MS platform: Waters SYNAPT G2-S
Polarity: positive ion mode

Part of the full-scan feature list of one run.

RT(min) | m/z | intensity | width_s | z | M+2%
9.05 | 687.184 | 4.3e2 | 6 | - | -
9.05 | 324.140 | 4.2e2 | 1 | - | -
9.06 | 466.223 | 8.4e2 | 6 | - | -
9.06 | 341.237 | 7.6e2 | 8 | - | -
9.06 | 559.234 | 6.1e2 | 12 | - | -
9.06 | 224.126 | 4.3e2 | 3 | - | -
9.06 | 577.243 | 4.3e2 | 11 | - | -
9.06 | 528.257 | 6.2e2 | 7 | - | -
9.06 | 630.270 | 4.9e2 | 5 | - | -
9.06 | 364.134 | 4.3e2 | 6 | - | -
9.06 | 541.351 | 5.8e2 | 1 | - | -
9.06 | 270.140 | 4.2e2 | 4 | - | -
9.07 | 1056.276 | 7.6e2 | 23 | - | -
9.07 | 506.217 | 4.8e2 | 2 | - | -
9.08 | 340.217 | 5.6e2 | 7 | - | -
9.08 | 696.354 | 4.7e2 | 14 | - | -
9.08 | 457.221 | 6.6e2 | 12 | - | -
9.08 | 303.102 | 4.7e2 | 2 | - | -
9.09 | 324.145 | 8.4e2 | 13 | - | -
9.09 | 752.223 | 4.7e2 | 10 | - | -
9.09 | 723.353 | 4.4e2 | 4 | - | -
9.09 | 397.136 | 4.2e2 | 10 | - | -
9.09 | 416.147 | 4.1e2 | 7 | - | -
9.09 | 532.233 | 7.6e2 | 1 | 1 | -
9.09 | 516.232 | 4.5e2 | 1 | - | -
9.09 | 374.335 | 4.5e2 | 4 | - | -
9.09 | 435.177 | 4.3e2 | 2 | - | -
9.09 | 304.081 | 5.4e2 | 3 | - | -
9.09 | 127.074 | 4.2e2 | 6 | - | -
9.10 | 686.187 | 8.4e2 | 13 | - | -
9.10 | 258.274 | 5.8e2 | 13 | - | -
9.10 | 364.138 | 4.8e2 | 2 | - | -
9.10 | 146.090 | 4.1e2 | 12 | - | -
9.10 | 983.262 | 6.9e2 | 6 | - | -
9.10 | 550.242 | 5.9e2 | 8 | - | -
9.10 | 910.239 | 5.3e2 | 6 | - | -
9.11 | 280.113 | 6.4e2 | 19 | - | -
9.11 | 510.245 | 4.1e2 | 4 | - | -
9.11 | 461.198 | 7.9e2 | 13 | 1 | -
9.11 | 485.197 | 4.7e2 | 6 | - | -
9.11 | 356.110 | 4.5e2 | 8 | - | -
9.12 | 532.237 | 6.2e2 | 6 | - | -
9.12 | 444.171 | 5.2e2 | 14 | - | -
9.12 | 275.089 | 5.2e2 | 6 | - | -
9.17 | 390.161 | 7.7e2 | 6 | - | -
9.17 | 439.211 | 6.0e2 | 9 | - | -
9.17 | 391.146 | 7.0e2 | 11 | - | -
9.17 | 417.153 | 5.8e2 | 6 | - | -
9.17 | 195.116 | 4.8e2 | 7 | - | -
9.17 | 252.119 | 4.1e2 | 4 | - | -
9.18 | 446.128 | 4.7e2 | 4 | - | -
9.18 | 599.294 | 4.7e2 | 3 | - | -
9.18 | 610.169 | 6.0e2 | 7 | - | -
9.18 | 452.200 | 5.8e2 | 2 | - | -
9.19 | 286.306 | 4.3e2 | 12 | - | -
9.19 | 381.074 | 6.3e2 | 3 | - | -
9.19 | 984.258 | 4.1e2 | 19 | - | -
9.20 | 560.291 | 6.1e2 | 6 | 1 | -
9.20 | 687.188 | 4.5e2 | 3 | - | -
9.21 | 488.190 | 6.0e2 | 1 | - | -
9.21 | 180.100 | 5.4e2 | 7 | - | -
9.21 | 295.124 | 5.2e2 | 2 | - | -
9.21 | 627.289 | 5.1e2 | 2 | - | -
9.21 | 444.174 | 4.2e2 | 4 | - | -
9.21 | 346.304 | 6.8e2 | 10 | - | -
9.21 | 241.268 | 5.0e2 | 4 | - | -
9.21 | 338.157 | 4.4e2 | 9 | - | -
9.22 | 1054.281 | 6.4e2 | 9 | - | -
9.22 | 313.133 | 5.4e2 | 5 | - | -
9.22 | 636.077 | 4.8e2 | 8 | - | -
9.22 | 365.098 | 4.3e2 | 3 | - | -
9.22 | 329.096 | 4.1e2 | 2 | - | -
9.22 | 556.253 | 7.9e2 | 2 | 1 | -
9.22 | 441.179 | 6.3e2 | 10 | - | -
9.22 | 908.254 | 5.9e2 | 2 | - | -
9.22 | 188.145 | 4.7e2 | 1 | - | -
9.22 | 319.129 | 4.6e2 | 2 | - | -
9.23 | 512.213 | 5.9e2 | 5 | - | -
9.23 | 534.264 | 5.6e2 | 2 | - | -
9.23 | 494.320 | 5.6e2 | 5 | - | -
9.23 | 909.229 | 5.3e2 | 2 | - | -
9.24 | 364.136 | 4.7e2 | 10 | - | -
9.25 | 464.291 | 4.6e2 | 3 | - | -
9.26 | 149.024 | 8.4e2 | 10 | - | -
9.26 | 1055.286 | 4.6e2 | 2 | - | -
9.26 | 328.133 | 4.4e2 | 8 | - | -
9.26 | 438.182 | 4.3e2 | 4 | - | -
9.26 | 297.175 | 4.8e2 | 6 | - | -
9.26 | 391.146 | 4.4e2 | 2 | - | -
9.27 | 272.109 | 6.2e2 | 7 | - | -
9.27 | 304.078 | 5.1e2 | 4 | - | -
9.27 | 314.118 | 4.9e2 | 12 | - | -
9.27 | 1054.273 | 7.7e2 | 1 | - | -
9.27 | 487.492 | 4.1e2 | 2 | - | -
9.27 | 370.144 | 5.6e2 | 7 | - | -
9.27 | 247.079 | 4.9e2 | 2 | - | -
9.27 | 223.023 | 4.4e2 | 5 | - | -
9.28 | 316.135 | 4.8e2 | 5 | - | -
9.28 | 1055.275 | 6.5e2 | 7 | - | -
9.28 | 910.246 | 4.4e2 | 5 | - | -
